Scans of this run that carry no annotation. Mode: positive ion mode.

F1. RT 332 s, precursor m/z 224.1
s, above 33% of base peak: [224.1]
w, below 8%: [165.1 / 149.2 / 205.0 / 177.2 / 167.1 / 179.1]

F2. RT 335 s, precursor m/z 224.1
s, above 33% of base peak: [224.1]
w, below 8%: [149.1 / 165.1 / 205.0 / 167.1 / 177.2 / 200.9 / 206.0 / 207.1 / 197.1 / 179.1 / 180.2]

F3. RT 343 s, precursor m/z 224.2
s, above 33% of base peak: [224.1]
w, below 8%: [165.1 / 205.9 / 205.2 / 137.3 / 207.1 / 149.0 / 165.9 / 167.0 / 148.2 / 201.0 / 182.9]

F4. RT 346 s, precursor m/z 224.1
s, above 33% of base peak: [224.1]
w, below 8%: [165.1 / 149.1 / 205.1 / 212.8 / 207.1 / 206.0 / 200.0 / 201.0 / 177.0 / 163.2]

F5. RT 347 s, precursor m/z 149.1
s, above 33% of base peak: [149.1]
w, below 8%: [131.2 / 130.1 / 146.1 / 121.3 / 132.2 / 122.4 / 131.7]

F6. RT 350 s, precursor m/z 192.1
s, above 33% of base peak: [192.1]
w, below 8%: [133.2 / 175.0 / 149.1 / 146.1]

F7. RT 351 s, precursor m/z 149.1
s, above 33% of base peak: [149.1]
m, 8-33%: [131.1]
w, below 8%: [132.2 / 120.2 / 121.4 / 123.2 / 108.4 / 130.1]

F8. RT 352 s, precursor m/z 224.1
s, above 33% of base peak: [224.1]
w, below 8%: [206.0 / 205.2 / 165.1 / 179.1 / 207.0 / 167.1 / 149.2]

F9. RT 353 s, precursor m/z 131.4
s, above 33% of base peak: [130.2]

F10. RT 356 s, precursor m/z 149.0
s, above 33% of base peak: [149.2]
w, below 8%: [107.3 / 131.1 / 93.4 / 103.4 / 145.9]

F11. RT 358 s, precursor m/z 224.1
s, above 33% of base peak: [224.1]
w, below 8%: [165.1 / 149.2 / 167.1 / 205.1 / 207.1 / 206.2 / 203.0 / 177.1 / 204.6 / 166.1 / 168.0 / 201.0]

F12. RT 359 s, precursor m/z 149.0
s, above 33% of base peak: [149.1]
m, 8-33%: [131.2]
w, below 8%: [130.2 / 121.3 / 107.4 / 138.7]

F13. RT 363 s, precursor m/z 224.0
s, above 33% of base peak: [224.1]
w, below 8%: [165.1 / 149.1 / 205.1 / 207.1 / 177.1 / 150.1 / 179.1 / 166.1]

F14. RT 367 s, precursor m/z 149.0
s, above 33% of base peak: [149.1]
w, below 8%: [131.1 / 130.1 / 140.9 / 107.4]

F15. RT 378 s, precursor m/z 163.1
s, above 33% of base peak: [145.2 / 135.2]
m, 8-33%: [95.6]
w, below 8%: [145.7]

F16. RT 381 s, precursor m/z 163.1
s, above 33% of base peak: [163.2]
m, 8-33%: [144.0 / 145.1 / 135.1]
w, below 8%: [58.2 / 135.6 / 145.8 / 107.3]

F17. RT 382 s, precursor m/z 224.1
s, above 33% of base peak: [224.1]
w, below 8%: [165.1 / 149.1 / 177.1 / 207.1 / 167.1 / 205.1 / 200.9 / 163.1 / 178.1]

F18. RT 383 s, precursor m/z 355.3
s, above 33% of base peak: [163.1 / 337.1]
m, 8-33%: [355.1 / 291.0 / 309.1 / 273.1 / 181.0 / 338.0 / 327.1 / 319.2 / 163.5]
w, below 8%: [153.2 / 277.0 / 281.0]

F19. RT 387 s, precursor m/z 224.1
s, above 33% of base peak: [224.1]
w, below 8%: [165.1 / 205.1 / 177.1 / 149.1 / 163.1 / 207.1 / 200.9 / 167.1 / 200.0 / 206.0 / 189.1 / 195.0]

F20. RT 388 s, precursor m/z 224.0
s, above 33% of base peak: [224.1]
w, below 8%: [149.2 / 165.1 / 205.0 / 167.1 / 207.0 / 206.1 / 196.9 / 176.9 / 204.0]

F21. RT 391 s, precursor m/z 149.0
s, above 33% of base peak: [149.1]
w, below 8%: [121.4 / 130.2 / 107.5 / 131.1 / 120.3]

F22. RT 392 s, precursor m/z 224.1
s, above 33% of base peak: [224.1]
w, below 8%: [165.1 / 149.1 / 205.0 / 167.1 / 206.1 / 182.9 / 207.0 / 169.1 / 201.1]

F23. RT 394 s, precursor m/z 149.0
s, above 33% of base peak: [149.1]
m, 8-33%: [131.2]
w, below 8%: [130.1]

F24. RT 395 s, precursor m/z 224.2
s, above 33% of base peak: [224.1]
w, below 8%: [165.1 / 205.1 / 149.1 / 167.1 / 177.1 / 187.1 / 206.2 / 169.2 / 164.0 / 182.2 / 195.1 / 178.1]

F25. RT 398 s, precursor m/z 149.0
s, above 33% of base peak: [149.1]
w, below 8%: [131.3 / 130.2 / 107.5 / 147.1 / 132.1 / 121.3 / 139.2]

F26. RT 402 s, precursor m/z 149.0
s, above 33% of base peak: [149.1]
w, below 8%: [131.1 / 130.2 / 121.3]

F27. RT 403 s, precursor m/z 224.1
s, above 33% of base peak: [224.1]
w, below 8%: [165.1 / 149.1 / 205.1 / 207.1 / 200.9 / 177.2 / 189.1 / 167.9 / 196.2]

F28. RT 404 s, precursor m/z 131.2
s, above 33% of base peak: [113.3]

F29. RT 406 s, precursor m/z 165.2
s, above 33% of base peak: [93.5 / 147.1]
m, 8-33%: [121.1]

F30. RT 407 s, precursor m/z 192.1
s, above 33% of base peak: [192.1]
w, below 8%: [133.3 / 163.1 / 149.1 / 146.0 / 173.0 / 168.0]

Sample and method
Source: Heteropterys umbellata
Instrument: Amazon SL (Bruker Daltonics amaZon series)
Preparation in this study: Dried plant material extracted with 80% ethanol; Shimadzu HPLC, Phenomenex C18 Luna column (250 x 4.6 mm, 5 um); Bruker Amazon SL ion trap, ESI positive, auto MSn.
Study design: Leaf extracts of Heteropterys umbellata (Malpighiaceae) collected in two Brazilian states were profiled by untargeted LC-MS/MS. The design allows comparing plants from the two collection sites.
Setting: Minas Gerais, Brazil
Extract: ethanol-water (4:1)
Method: LC-MS/MS positive ESI, C18, ion trap
Material: leaves
Study: Heteropterys umbellata (Malpighiaceae) plant extracts
Accession: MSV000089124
